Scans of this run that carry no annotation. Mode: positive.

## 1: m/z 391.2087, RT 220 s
121.063:9
233.079:19
245.135:11
251.127:9
252.130:8
375.182:8
389.171:18
389.212:22
389.251:92
391.210:100

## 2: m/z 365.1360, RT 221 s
115.073:2
117.090:3
125.058:2
243.104:4
261.104:2
345.153:2
363.103:2
363.149:3
363.187:5
365.136:100

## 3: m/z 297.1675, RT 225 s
87.044:25
109.064:45
121.032:28
127.083:31
209.127:33
240.149:42
245.157:26
280.153:26
295.158:34
297.169:100

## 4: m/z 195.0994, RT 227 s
84.037:15
91.054:15
95.052:17
133.103:12
137.091:12
160.991:11
170.968:8
176.038:12
179.116:9
195.097:100

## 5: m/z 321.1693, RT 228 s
168.071:9
203.065:8
246.077:7
261.114:7
270.987:7
303.157:9
305.177:7
319.117:23
319.156:22
321.166:100

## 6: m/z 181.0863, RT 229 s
74.974:9
95.064:15
105.070:9
123.047:16
135.085:15
135.115:13
139.970:12
155.078:9
163.084:12
181.089:100

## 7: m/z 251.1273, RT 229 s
95.083:10
148.123:7
176.080:7
197.103:7
216.119:6
217.161:8
233.104:6
233.205:7
235.129:10
251.127:100

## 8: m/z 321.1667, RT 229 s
81.032:14
93.071:16
167.007:21
167.082:15
197.129:14
203.064:22
217.084:13
319.138:22
319.179:20
321.168:100

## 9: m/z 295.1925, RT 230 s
95.078:31
197.071:27
209.112:100
211.176:29
276.114:26
277.137:51
277.188:26
277.221:71
293.128:25
293.157:63

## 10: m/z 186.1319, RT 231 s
125.081:69
125.099:52
141.097:62
145.106:58
163.084:65
163.117:41
167.033:52
181.116:16
186.130:100

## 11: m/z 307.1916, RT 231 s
95.072:35
105.023:29
175.107:30
199.026:32
273.114:32
289.110:32
291.203:62
305.110:43
305.138:45
307.192:100

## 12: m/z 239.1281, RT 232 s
105.036:42
107.078:16
111.068:18
117.091:23
139.099:17
163.076:100
164.074:15
182.154:19
198.091:25
235.086:19

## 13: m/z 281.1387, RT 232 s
95.042:61
123.072:94
133.072:82
169.123:60
201.132:65
205.070:76
216.128:63
223.096:100
265.149:59
265.249:98

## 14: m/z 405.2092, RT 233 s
209.067:24
217.108:35
227.128:46
231.123:41
245.139:36
311.116:29
387.205:100
388.206:25
389.212:26
403.199:35

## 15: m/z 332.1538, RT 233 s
105.024:21
126.132:17
144.136:57
149.060:100
162.035:12
295.138:12
312.254:18
315.130:14
317.169:12
330.260:83

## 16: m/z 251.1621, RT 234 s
101.118:9
109.094:9
121.090:10
145.096:8
160.993:10
170.049:9
184.154:10
227.101:18
235.129:9
251.162:100

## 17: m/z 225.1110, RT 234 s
125.063:70
131.090:63
134.992:66
149.093:83
151.115:100
163.112:94
185.096:62
202.170:55
207.076:78
207.135:55

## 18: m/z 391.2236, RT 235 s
189.114:16
203.128:19
213.112:16
217.133:26
245.123:23
355.216:17
356.217:17
373.223:100
374.221:20
389.191:39

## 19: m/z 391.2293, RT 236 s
111.082:13
203.132:17
227.134:18
231.126:35
245.138:15
355.218:21
373.224:100
374.226:25
389.174:13
389.199:12

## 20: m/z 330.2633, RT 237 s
109.104:18
149.024:26
149.059:100
184.141:24
281.078:20
295.197:40
311.188:21
312.256:18
313.171:20
330.259:55

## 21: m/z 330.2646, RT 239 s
149.060:100
149.103:26
158.151:36
164.141:23
170.124:32
209.122:25
245.097:26
275.193:23
293.186:35
312.247:42

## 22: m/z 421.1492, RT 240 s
121.101:6
165.088:6
229.143:8
233.066:8
233.190:7
261.113:38
402.110:6
419.209:13
419.249:18
421.148:100

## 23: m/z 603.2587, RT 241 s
261.109:30
262.116:6
365.056:5
365.136:100
366.138:25

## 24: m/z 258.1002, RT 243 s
105.037:56
132.070:18
160.991:50
163.074:90
164.080:100
165.084:17
179.006:32
197.006:30
215.023:76
258.104:57

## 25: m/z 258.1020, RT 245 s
93.069:28
105.036:35
106.026:37
163.076:100
164.075:58
191.070:37
197.011:83
209.082:27
215.026:98
258.102:45

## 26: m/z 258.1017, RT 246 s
105.036:30
117.091:44
160.990:34
163.076:56
164.079:33
178.987:30
197.009:29
215.023:100
240.132:26
258.100:51

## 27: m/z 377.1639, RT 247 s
105.035:11
160.989:19
179.000:16
197.013:26
215.023:10
255.048:7
258.101:100
277.078:11
295.084:34
313.097:22

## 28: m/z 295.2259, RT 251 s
95.082:14
109.072:11
121.097:16
163.111:16
165.135:14
189.097:14
241.198:13
259.209:16
277.215:100
278.215:32

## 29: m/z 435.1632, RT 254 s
227.114:1
235.123:2
347.114:1
351.128:1
377.164:2
417.265:1
433.154:2
433.197:3
433.248:4
435.161:100

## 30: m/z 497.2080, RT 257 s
259.093:99
260.059:6
260.100:26
261.111:100
262.110:13
377.139:4
495.326:8
497.205:21

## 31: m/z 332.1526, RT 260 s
99.044:12
104.995:12
126.025:12
149.062:100
150.064:23
153.091:12
177.081:19
199.064:12
216.119:12
243.212:12

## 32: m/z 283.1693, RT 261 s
97.066:9
107.050:100
133.065:10
154.939:6
165.084:6
189.125:29
247.240:8
261.067:8
281.217:8
283.166:90

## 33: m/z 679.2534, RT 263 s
337.105:52
338.108:11
349.203:4
351.213:10
353.224:9
365.136:100
366.143:20

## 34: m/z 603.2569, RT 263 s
191.101:6
227.050:7
261.109:40
335.156:6
337.106:7
363.176:6
365.052:12
365.138:100
366.088:6
366.138:36

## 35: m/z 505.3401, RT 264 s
95.048:5
135.123:5
261.086:7
261.112:9
267.155:11
294.167:5
503.153:6
503.219:8
503.284:15
505.333:100

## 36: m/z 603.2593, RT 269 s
113.060:6
229.080:6
261.110:42
337.104:13
351.204:9
365.133:100
366.134:37
366.188:6
393.117:6
568.387:6

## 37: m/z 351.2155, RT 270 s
105.076:4
123.094:4
161.064:3
226.115:4
244.084:2
349.062:3
349.133:8
349.199:31
349.265:4
351.212:100

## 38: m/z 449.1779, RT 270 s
189.111:8
233.077:8
245.139:10
259.141:8
293.168:6
333.096:9
411.250:7
429.238:7
447.245:10
449.175:100

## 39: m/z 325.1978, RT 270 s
121.106:77
135.117:84
137.099:82
165.076:75
211.132:70
218.819:92
241.072:75
252.083:100
291.196:86
323.187:78

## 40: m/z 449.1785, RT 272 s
122.035:7
160.995:10
333.091:7
375.192:7
415.202:6
429.244:12
431.242:7
447.245:18
447.329:6
449.179:100

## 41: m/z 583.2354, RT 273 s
201.132:10
261.124:7
267.150:15
337.096:11
403.185:8
463.195:23
523.221:16
524.232:6
581.251:6
583.240:100

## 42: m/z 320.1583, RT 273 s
95.078:43
181.162:32
203.138:31
211.068:38
215.141:35
284.232:26
285.141:26
285.226:24
303.109:30
320.154:100

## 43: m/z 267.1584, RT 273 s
127.071:9
186.136:9
205.122:11
205.152:10
221.161:14
225.089:8
233.193:9
249.157:8
265.152:13
267.155:100

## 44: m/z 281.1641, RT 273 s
133.105:25
166.130:24
211.075:27
213.092:27
223.157:30
258.076:25
265.189:24
265.230:21
279.157:29
281.168:100

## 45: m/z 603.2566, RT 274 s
121.063:6
153.099:6
261.087:10
261.109:18
337.094:19
351.130:7
365.138:100
366.142:20
367.211:6
601.343:6

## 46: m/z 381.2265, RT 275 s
159.119:12
188.113:12
196.172:18
305.126:17
335.237:16
345.290:14
361.285:19
379.142:18
379.209:23
381.231:100

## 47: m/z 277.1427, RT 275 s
135.113:11
161.114:11
167.072:12
177.064:12
179.108:17
194.132:12
195.119:13
205.106:11
275.100:11
277.144:100

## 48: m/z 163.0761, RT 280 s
105.034:38
163.075:100

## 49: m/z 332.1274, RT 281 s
105.031:9
121.030:6
149.060:100
150.064:19
165.054:94
166.058:27
277.214:7
279.220:8
295.214:6
297.252:7

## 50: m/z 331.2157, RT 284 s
95.091:11
127.072:10
149.058:100
151.072:12
165.052:28
171.101:11
189.112:33
313.192:18
313.215:14
314.217:21

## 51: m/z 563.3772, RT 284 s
233.081:9
261.114:12
323.214:11
325.199:11
337.102:9
338.098:7
353.096:12
561.267:11
561.328:22
563.376:100

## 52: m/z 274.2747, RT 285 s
141.085:8
143.115:13
150.071:15
211.107:10
229.170:12
233.010:8
237.180:19
239.167:19
249.083:11
274.279:100

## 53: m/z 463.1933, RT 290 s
121.063:12
162.026:6
193.070:7
217.081:7
261.103:7
269.133:8
341.147:8
347.099:6
461.292:8
463.191:100

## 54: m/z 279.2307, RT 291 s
95.083:75
109.091:70
123.112:100
126.094:64
135.081:59
181.114:60
219.214:72
247.091:64
261.179:70
277.177:61

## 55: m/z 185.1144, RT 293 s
87.041:8
96.086:4
153.022:11
159.961:18
160.969:23
163.123:17
185.111:100

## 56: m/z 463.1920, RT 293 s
172.142:7
225.115:11
243.086:9
252.148:7
259.075:8
261.110:12
263.090:7
341.167:7
461.168:7
463.196:100

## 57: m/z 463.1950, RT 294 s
140.123:27
163.119:25
233.074:25
245.069:22
443.166:27
460.327:26
461.176:38
461.210:51
461.313:28
463.197:100

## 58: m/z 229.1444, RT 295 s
101.063:10
106.092:11
109.101:26
143.077:10
149.056:22
183.173:9
211.031:9
211.090:10
213.136:14
229.146:100

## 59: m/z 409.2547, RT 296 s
192.125:2
197.073:3
251.127:2
283.150:2
295.216:2
339.103:2
351.122:2
375.213:3
407.240:4
409.256:100

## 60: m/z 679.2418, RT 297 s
243.099:5
335.222:6
337.107:64
338.109:18
365.136:100
365.198:6
366.142:26
367.147:5
367.192:5

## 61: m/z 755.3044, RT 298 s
191.085:6
195.118:6
253.159:17
575.238:14
635.232:6
635.277:7
695.294:21
696.257:5
696.292:8
755.312:100

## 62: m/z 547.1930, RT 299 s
233.077:24
234.083:6
261.110:14
267.146:5
307.096:14
337.022:6
337.104:100
338.110:29
339.103:10
545.354:11

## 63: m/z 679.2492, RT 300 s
335.226:7
337.106:54
338.105:7
365.138:100
365.232:4
366.129:17
367.145:5
367.215:4

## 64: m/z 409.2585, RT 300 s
99.080:6
175.093:5
193.124:5
261.044:5
261.189:5
265.137:7
339.196:5
407.202:15
407.237:5
409.255:100

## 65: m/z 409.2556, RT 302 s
93.067:6
123.080:6
151.072:8
206.132:7
223.119:6
256.986:5
393.234:7
393.276:9
407.241:16
409.252:100

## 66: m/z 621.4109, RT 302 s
190.111:6
307.091:24
307.181:7
308.109:7
309.194:7
337.105:28
338.109:15
445.192:6
619.344:19
621.409:100

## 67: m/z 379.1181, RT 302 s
139.078:4
151.061:5
159.080:4
184.103:4
228.055:4
362.230:4
363.118:4
363.182:5
377.263:7
379.115:100

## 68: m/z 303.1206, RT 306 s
127.080:16
139.023:15
139.079:19
175.152:22
229.033:20
249.115:17
285.246:19
286.170:16
292.683:27
303.120:100

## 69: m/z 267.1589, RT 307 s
113.109:4
177.145:6
184.031:5
216.031:5
245.035:6
247.112:4
249.182:9
250.119:4
265.140:10
267.156:100

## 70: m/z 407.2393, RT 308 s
148.062:34
161.091:37
182.094:33
183.113:22
197.055:22
245.146:23
370.235:26
405.198:27
405.250:46
407.237:100

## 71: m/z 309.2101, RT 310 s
157.090:45
175.110:40
255.174:40
273.158:38
273.189:38
291.194:97
292.197:57
293.194:40
307.101:40
307.187:100

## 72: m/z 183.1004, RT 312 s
124.060:8
125.061:16
131.978:18
139.113:22
155.098:19
159.977:15
179.028:16
183.099:100

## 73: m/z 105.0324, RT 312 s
105.011:28
105.037:100
105.068:18

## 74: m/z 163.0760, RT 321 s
91.054:10
105.034:68
106.029:14
163.073:100

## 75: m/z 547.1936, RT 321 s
205.031:5
233.078:26
335.218:39
336.235:10
337.104:100
338.107:19
339.118:5
545.267:7
545.311:13
545.350:14

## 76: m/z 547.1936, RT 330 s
233.082:20
337.103:100
338.109:29

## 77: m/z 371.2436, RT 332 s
97.106:7
98.102:5
125.099:8
189.113:13
231.021:5
283.089:5
293.076:5
293.222:5
351.202:5
371.243:100

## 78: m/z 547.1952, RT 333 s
233.080:12
337.106:100
337.232:4
338.105:30
545.182:6
545.318:10
545.357:7

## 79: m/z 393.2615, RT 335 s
149.031:7
159.115:8
165.078:7
195.073:7
228.201:7
233.079:10
341.192:9
391.240:37
391.337:8
393.262:100

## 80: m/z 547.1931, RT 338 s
233.082:10
261.118:6
337.042:10
337.106:100
337.239:6
338.106:14
339.112:6
545.165:6
545.358:8

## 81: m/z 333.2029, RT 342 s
149.030:10
149.062:100
150.059:6
151.112:6
165.056:7
173.110:6
255.234:7
315.130:6
331.195:14
333.200:83

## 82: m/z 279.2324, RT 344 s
91.048:100
95.052:79
95.084:81
165.161:80
166.059:63
205.084:63
205.158:100
224.143:65
263.196:63
277.216:92

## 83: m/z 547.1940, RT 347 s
233.079:19
335.223:5
337.036:6
337.104:100
338.107:26
360.200:5
545.181:9
545.304:6
545.349:14

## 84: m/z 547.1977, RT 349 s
227.137:7
231.124:7
233.078:33
261.109:55
262.119:6
293.207:7
337.102:100
338.102:21
545.185:6
545.343:12

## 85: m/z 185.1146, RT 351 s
117.072:12
121.097:8
144.142:5
149.088:8
185.115:100

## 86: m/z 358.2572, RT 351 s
95.089:23
102.052:45
130.052:59
131.064:21
148.060:66
163.075:100
211.142:21
323.257:21
339.241:27
342.258:25

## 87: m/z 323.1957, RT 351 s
109.065:51
111.047:60
138.980:76
156.995:69
211.055:47
213.064:100
267.143:76
304.177:51
307.273:77
321.240:76

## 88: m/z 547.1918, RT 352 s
233.079:20
234.086:6
245.120:5
255.238:7
261.114:10
337.101:100
337.237:5
338.104:20
545.300:7
545.348:7

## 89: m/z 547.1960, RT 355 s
95.088:10
233.080:14
234.064:12
307.183:10
335.181:10
337.111:100
337.194:14
338.110:12
545.280:34
545.352:22

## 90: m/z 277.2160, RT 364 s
95.088:74
99.036:51
99.081:44
105.043:54
179.081:38
179.142:100
185.123:40
233.096:50
241.203:41
259.208:54

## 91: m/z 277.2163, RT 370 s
95.082:72
101.100:59
137.098:69
151.106:56
164.982:57
165.126:100
173.120:59
207.147:95
231.214:74
241.197:58

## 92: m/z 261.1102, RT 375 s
96.092:2
109.103:3
111.079:2
137.129:2
189.141:3
189.167:2
225.066:3
245.225:4
257.142:2
261.111:100

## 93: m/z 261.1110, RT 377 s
95.065:2
95.087:2
135.979:3
138.123:2
167.141:2
173.139:1
243.170:2
245.220:2
245.247:2
261.110:100

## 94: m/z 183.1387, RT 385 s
95.089:31
141.965:90
165.097:100

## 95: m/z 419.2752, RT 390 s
89.055:5
133.082:6
163.074:16
177.113:10
239.154:8
301.140:8
318.198:5
365.172:5
417.269:5
419.272:100

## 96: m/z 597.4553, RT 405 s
89.062:30
133.083:50
177.109:40
221.139:16
245.228:33
263.238:41
281.247:99
299.261:69
415.254:40
597.446:100

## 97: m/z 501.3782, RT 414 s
175.127:4
217.136:2
233.171:3
261.107:2
291.209:4
309.160:3
328.291:2
499.173:5
499.367:5
501.375:100

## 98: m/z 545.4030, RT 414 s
207.110:3
233.080:4
239.168:4
245.137:3
337.106:17
338.082:3
526.386:3
543.198:5
543.349:3
545.401:100

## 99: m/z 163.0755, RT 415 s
105.031:16
163.078:100

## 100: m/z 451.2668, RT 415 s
87.045:7
169.085:9
209.064:9
243.160:15
406.284:7
415.349:9
435.384:14
449.234:8
449.286:9
451.267:100

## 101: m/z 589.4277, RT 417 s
113.062:2
153.132:2
229.144:2
261.109:3
281.066:2
287.187:2
337.113:2
378.155:2
587.397:3
589.430:100

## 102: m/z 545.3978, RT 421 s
146.108:3
159.082:3
233.087:3
245.147:5
267.123:5
337.100:21
338.108:4
339.111:3
367.133:3
545.399:100

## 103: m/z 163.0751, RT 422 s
105.034:31
163.078:100

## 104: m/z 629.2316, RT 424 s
184.140:9
261.109:38
262.111:9
298.289:9
325.196:27
337.105:34
338.111:18
409.131:22
507.186:11
629.229:100

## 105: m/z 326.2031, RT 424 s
107.088:100
109.099:79
184.799:64
203.159:86
227.161:88
269.128:70
273.183:76
289.252:70
307.254:82
309.296:73

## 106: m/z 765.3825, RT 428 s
337.101:38
338.091:5
365.136:5
451.269:100
452.270:29
465.324:4
763.403:8
763.526:4

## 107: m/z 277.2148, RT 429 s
90.065:100
94.917:31
152.036:59
165.124:68
219.134:61
262.174:29

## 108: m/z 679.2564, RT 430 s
337.105:57
338.107:9
349.262:5
353.249:5
365.137:100
366.139:32
677.480:13

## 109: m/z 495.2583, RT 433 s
116.079:7
383.110:10
383.136:9
439.175:16
479.397:8
480.379:8
492.291:10
493.288:15
493.335:45
495.255:100

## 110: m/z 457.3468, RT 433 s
95.087:5
187.146:5
191.182:14
203.181:5
327.141:7
377.312:4
395.326:13
421.349:5
439.347:8
457.347:100

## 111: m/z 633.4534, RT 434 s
243.174:2
291.203:2
293.156:2
322.239:2
335.172:2
335.221:2
337.094:2
615.452:2
631.410:10
633.449:100

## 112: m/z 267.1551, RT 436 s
223.145:10
265.118:7
265.234:10
267.158:100

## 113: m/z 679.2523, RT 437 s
337.104:62
338.105:11
365.135:100
366.139:26
677.473:7

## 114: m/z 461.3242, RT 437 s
157.105:6
173.129:6
261.116:6
319.230:9
441.372:7
458.360:7
459.248:10
459.312:9
459.369:21
461.326:100

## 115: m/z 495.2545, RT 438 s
101.064:8
393.173:10
439.194:11
441.212:18
441.243:8
479.340:10
479.414:10
493.295:18
493.326:19
495.254:100

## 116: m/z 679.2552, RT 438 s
337.107:48
338.108:11
365.136:100
366.137:24
367.140:5
677.233:4

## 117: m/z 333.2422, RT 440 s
89.061:27
91.049:42
105.030:39
108.021:33
149.055:100
150.066:34
151.102:41
171.167:28
271.274:38
331.110:42

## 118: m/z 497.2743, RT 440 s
133.089:23
245.139:62
261.115:29
479.390:40
480.378:17
494.354:15
495.258:100
495.305:19
495.362:32
497.267:77

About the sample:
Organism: Homo sapiens
Instrument: maXis
Material: skin swab
Method: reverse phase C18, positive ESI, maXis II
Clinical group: deceased
Treatment: decomposition of donor body outdoors
Extract: 80% methanol
Dataset: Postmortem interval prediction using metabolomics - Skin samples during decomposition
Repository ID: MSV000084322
